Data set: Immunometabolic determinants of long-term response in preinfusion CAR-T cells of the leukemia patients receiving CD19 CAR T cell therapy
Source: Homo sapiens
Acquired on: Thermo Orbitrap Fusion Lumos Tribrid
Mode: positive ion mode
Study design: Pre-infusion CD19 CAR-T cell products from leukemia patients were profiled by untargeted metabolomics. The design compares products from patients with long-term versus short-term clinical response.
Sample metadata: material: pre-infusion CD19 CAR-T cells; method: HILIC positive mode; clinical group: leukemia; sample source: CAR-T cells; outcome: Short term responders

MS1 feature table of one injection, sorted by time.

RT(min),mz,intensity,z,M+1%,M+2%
7.10,386.124,1.8e5,-,-,-
7.10,288.087,1.7e5,-,-,-
7.10,650.934,1.2e5,-,-,-
7.11,338.020,5.5e5,-,-,-
7.11,359.124,4.7e5,-,-,-
7.11,226.988,3.3e5,-,-,-
7.11,100.076,1.9e5,-,-,-
7.12,269.012,7.8e5,-,-,-
7.12,430.162,3.0e5,-,-,-
7.12,501.199,2.1e5,-,-,-
7.12,508.991,1.3e5,-,-,-
7.13,693.085,7.9e5,1,20,-
7.13,775.087,3.6e5,-,-,-
7.13,399.199,1.0e5,-,-,-
7.14,271.973,4.4e5,-,-,-
7.14,128.953,3.7e5,-,-,-
7.14,464.891,2.8e5,-,-,-
7.14,246.933,1.5e5,-,-,-
7.15,266.983,5.8e5,-,-,-
7.15,184.980,5.2e5,-,-,-
7.15,162.998,4.3e5,-,-,-
7.15,449.085,4.3e5,-,-,-
7.15,348.986,3.9e5,-,-,-
7.15,430.989,3.1e5,-,-,-
7.15,530.082,3.0e5,-,-,-
7.15,427.104,2.8e5,-,-,-
7.15,531.087,2.4e5,-,-,-
7.15,329.157,2.1e5,-,-,-
7.15,546.894,1.9e5,-,-,-
7.15,512.992,1.6e5,-,-,-
7.15,445.060,1.2e5,-,-,-
7.16,344.985,2.8e5,-,-,-
7.16,194.118,2.1e5,-,-,-
7.16,333.973,1.6e5,-,-,-
7.16,92.037,1.6e5,-,-,-
7.16,282.978,1.2e5,-,-,-
7.17,115.086,6.8e5,-,-,-
7.17,125.071,1.5e5,-,-,-
7.17,216.099,1.3e5,-,-,-
7.18,217.105,4.8e5,-,-,-
7.18,505.035,1.3e5,-,-,-
7.18,387.199,9.9e4,-,-,-
7.19,369.188,1.3e5,-,-,-
7.20,130.159,7.4e5,-,-,-
7.20,173.078,2.0e5,-,-,-
7.20,789.158,1.5e5,-,-,-
7.20,425.029,1.1e5,-,-,-
7.21,118.086,5.4e5,-,-,-
7.21,465.040,3.5e5,-,-,-
7.21,547.043,2.0e5,-,-,-
7.21,362.957,1.6e5,-,-,-
7.21,385.183,1.2e5,-,-,-
7.21,309.131,1.0e5,-,-,-
7.22,625.153,6.4e5,1,22,9
7.22,479.112,6.2e5,-,-,-
7.22,383.037,5.8e5,-,-,-
7.22,457.130,4.1e5,-,-,-
7.22,707.156,2.6e5,1,31,-
7.22,423.032,2.4e5,-,-,-
7.22,561.114,2.3e5,-,-,-
7.22,450.051,1.6e5,-,-,-
7.22,191.029,1.1e5,-,-,-
7.23,329.005,1.9e5,-,-,-
7.24,113.071,2.0e5,-,-,-
7.24,538.164,2.0e5,-,-,-
7.24,323.063,1.3e5,-,-,-
7.25,122.096,5.9e5,-,-,-
7.25,438.883,1.2e5,-,-,-
7.25,460.866,1.0e5,-,-,-
7.25,484.902,9.2e4,-,-,-
7.26,80.131,4.5e5,-,-,-
7.27,115.086,6.9e5,-,-,-
7.28,262.982,2.2e5,-,-,-
7.28,520.832,1.0e5,-,-,-
7.30,161.030,1.2e5,-,-,-
7.31,123.055,3.5e5,-,-,-
7.31,98.071,1.5e5,-,-,-
7.32,387.055,1.7e5,-,-,-
7.33,341.029,4.0e5,-,-,-
7.33,368.047,3.8e5,1,11,-
7.33,299.044,2.1e5,-,-,-
7.33,343.025,1.6e5,-,-,-
7.33,285.075,1.5e5,-,-,-
7.33,403.029,1.1e5,-,-,-
7.33,628.128,1.1e5,-,-,-
7.34,601.109,1.6e5,-,-,-
7.35,178.284,4.1e5,-,-,-
7.35,157.134,9.7e4,-,-,-
7.36,130.159,8.7e5,-,-,-
7.36,759.267,6.8e5,1,31,15
7.36,781.249,6.4e5,1,28,21
7.36,737.285,6.4e5,1,36,20
7.36,117.066,6.0e5,-,-,-
7.36,277.062,4.4e5,-,-,-
7.36,237.091,2.4e5,-,-,-
7.36,430.162,1.8e5,-,-,-
7.36,245.114,1.6e5,-,-,-
7.36,259.072,1.3e5,-,-,-
7.36,267.096,1.2e5,-,-,-
7.36,139.048,1.1e5,-,-,-
